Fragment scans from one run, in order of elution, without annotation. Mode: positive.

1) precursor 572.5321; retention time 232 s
strong (>30%): 526.508 527.005
medium (5-30%): 131.001 134.997 149.012 167.025 168.977 212.915 268.928 376.736 426.396 444.663 455.420 480.008 483.977 507.516 535.515 557.542

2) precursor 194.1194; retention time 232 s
strong (>30%): 194.119
medium (5-30%): 135.045 142.979 146.974 148.000 149.003 153.018 160.950 165.985 167.079 175.028 175.098 184.994 185.021 190.985
weak (<5%): 172.952

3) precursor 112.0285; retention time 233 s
strong (>30%): 93.021 112.029
medium (5-30%): 88.005 88.025 99.022 106.029 109.020

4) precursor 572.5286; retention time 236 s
strong (>30%): 131.004 526.508
medium (5-30%): 195.046 227.099 247.049 249.106 323.167 341.042 358.211 406.921 446.933 464.883 473.991 509.106 526.661 526.998 528.794 547.503

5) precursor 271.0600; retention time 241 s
strong (>30%): 271.063
medium (5-30%): 141.091 149.061 156.980 163.109 167.025 198.966 205.992 207.995 215.075 226.995 228.778 228.979 236.004 261.027
weak (<5%): 214.122

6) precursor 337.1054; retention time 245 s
strong (>30%): 337.107
medium (5-30%): 146.015 150.932 174.992 193.997 195.019 203.255 234.734 252.125 253.051 257.066 310.003 320.234 332.230
weak (<5%): 114.952 165.010 271.016 291.098

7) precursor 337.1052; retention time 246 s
strong (>30%): 337.108
medium (5-30%): 117.040 132.931 169.018 199.058 211.205 231.994 244.998 247.041 261.001 264.996 265.106 275.890 292.031 292.123 310.765 319.218 334.865

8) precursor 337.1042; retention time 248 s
strong (>30%): 337.107
medium (5-30%): 131.007 131.082 145.091 167.024 169.072 172.025 184.991 202.977 213.992 254.960 265.006 278.037 278.191 296.975 304.103 311.012 324.890

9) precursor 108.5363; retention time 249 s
strong (>30%): 98.511
medium (5-30%): 87.006 97.489 98.311 105.015

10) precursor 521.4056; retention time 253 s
strong (>30%): 521.405
medium (5-30%): 337.251 464.269 465.273 482.284 483.280
weak (<5%): 126.023 128.019 157.103 183.121 210.067 227.179 319.245 321.253 339.258 500.294 503.394 519.411

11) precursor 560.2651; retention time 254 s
strong (>30%): 560.260
medium (5-30%): 78.061 337.250 412.088 506.236 518.060 524.244 525.253 540.291 542.262 554.247 557.258 558.244
weak (<5%): 126.024 244.991 295.208 393.102 464.284

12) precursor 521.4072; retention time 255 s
strong (>30%): 521.408
medium (5-30%): 197.136 229.155 337.259 350.293 374.013 399.004 439.747 451.272 451.373 464.267 465.263 482.274 483.282 498.472 498.494 507.500 519.414

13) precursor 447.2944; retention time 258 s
strong (>30%): 447.298
medium (5-30%): 151.001 319.170 358.076 402.677 411.311 425.445 426.883 431.026
weak (<5%): 137.061 142.987 183.879 255.213 338.968 345.411 354.863 409.020 410.147

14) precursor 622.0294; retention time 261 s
strong (>30%): 622.029
medium (5-30%): 245.938 520.233 540.009
weak (<5%): 171.094 267.006 269.940 274.939 289.937 331.956 373.964 455.989 468.105 475.993 477.967 538.261 556.262 558.017

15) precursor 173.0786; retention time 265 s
strong (>30%): 132.006 150.014 173.079
medium (5-30%): 82.030 104.013 130.965 148.967 149.944 167.951 169.007

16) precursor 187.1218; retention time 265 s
strong (>30%): 187.123
medium (5-30%): 114.027 114.975 131.008 136.955 146.974 150.939 157.013 163.966 165.071 181.980

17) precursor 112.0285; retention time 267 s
strong (>30%): 112.030
medium (5-30%): 75.011 88.009 93.021 97.009 98.009 100.023 106.016 107.014

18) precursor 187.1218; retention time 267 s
strong (>30%): 187.123
medium (5-30%): 99.043 108.091 112.031 119.976 126.991 128.955 128.982 142.067 146.963 159.965 165.005 168.977 171.104 172.063 181.022 181.133 181.950

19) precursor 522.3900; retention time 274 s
strong (>30%): 522.392
medium (5-30%): 148.004 209.136 227.176 314.892 337.249 413.024 425.344 451.338 452.344 469.350 498.479 504.377 505.383 507.993 519.019
weak (<5%): 214.171 339.981

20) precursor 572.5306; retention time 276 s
strong (>30%): 149.013 526.508 527.009
medium (5-30%): 99.984 135.002 246.084 249.907 257.111 263.029 314.133 339.397 341.245 387.769 410.310 417.481 423.250 520.327 524.970

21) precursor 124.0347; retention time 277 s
strong (>30%): 89.020 90.951 101.943 121.020

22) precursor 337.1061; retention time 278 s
strong (>30%): 337.105
medium (5-30%): 91.055 132.995 147.118 149.136 167.010 167.047 226.046 239.004 260.082 264.021 267.010 296.068 301.148 307.011 313.213 330.846
weak (<5%): 257.176

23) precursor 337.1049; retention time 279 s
strong (>30%): 337.104
medium (5-30%): 77.019 164.986 195.001 205.935 233.048 255.043 255.127 281.039 285.947 299.096 299.157 317.211 318.223 331.223 334.883 335.161 335.232

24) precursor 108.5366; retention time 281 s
strong (>30%): 87.003 87.045 90.947

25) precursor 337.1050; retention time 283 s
strong (>30%): 337.106
medium (5-30%): 84.959 89.109 99.117 113.094 145.000 167.032 263.034 266.959 275.147 293.997 299.062 312.096 317.662 323.668 328.145 333.686 335.221

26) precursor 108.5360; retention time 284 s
strong (>30%): 96.010 98.512
medium (5-30%): 93.021 97.515 98.424 98.614
weak (<5%): 98.956

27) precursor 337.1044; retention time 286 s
strong (>30%): 337.109
medium (5-30%): 130.999 218.126 231.143 234.160 237.049 237.163 239.922 245.221 253.996 254.020 257.020 272.008 280.942 293.066 293.889 332.233 335.215

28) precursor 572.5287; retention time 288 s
strong (>30%): 526.506
medium (5-30%): 135.004 243.122 312.967 348.992 413.931 445.964 487.795 489.798 499.155 506.001 524.604 524.993 527.007 534.602 543.495 565.964 569.396

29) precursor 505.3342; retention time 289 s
strong (>30%): 505.337
medium (5-30%): 466.289 467.286 503.412
weak (<5%): 133.099 171.114 189.127 222.016 247.088 384.971 403.129 409.814 429.021 456.926 471.742 472.310 481.965 485.332

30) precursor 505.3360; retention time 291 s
strong (>30%): 505.333
medium (5-30%): 341.285 414.979 439.249
weak (<5%): 131.084 190.953 210.900 242.978 273.015 290.939 294.996 308.026 337.169 346.189 357.947 368.141 466.298 472.980

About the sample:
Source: Mus musculus
Mass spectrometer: maXis
Study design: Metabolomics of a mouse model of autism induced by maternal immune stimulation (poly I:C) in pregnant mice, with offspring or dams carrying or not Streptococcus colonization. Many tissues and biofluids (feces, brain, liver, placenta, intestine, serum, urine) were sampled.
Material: small intestine
Treatment: poly I:C, Streptococcus
Project: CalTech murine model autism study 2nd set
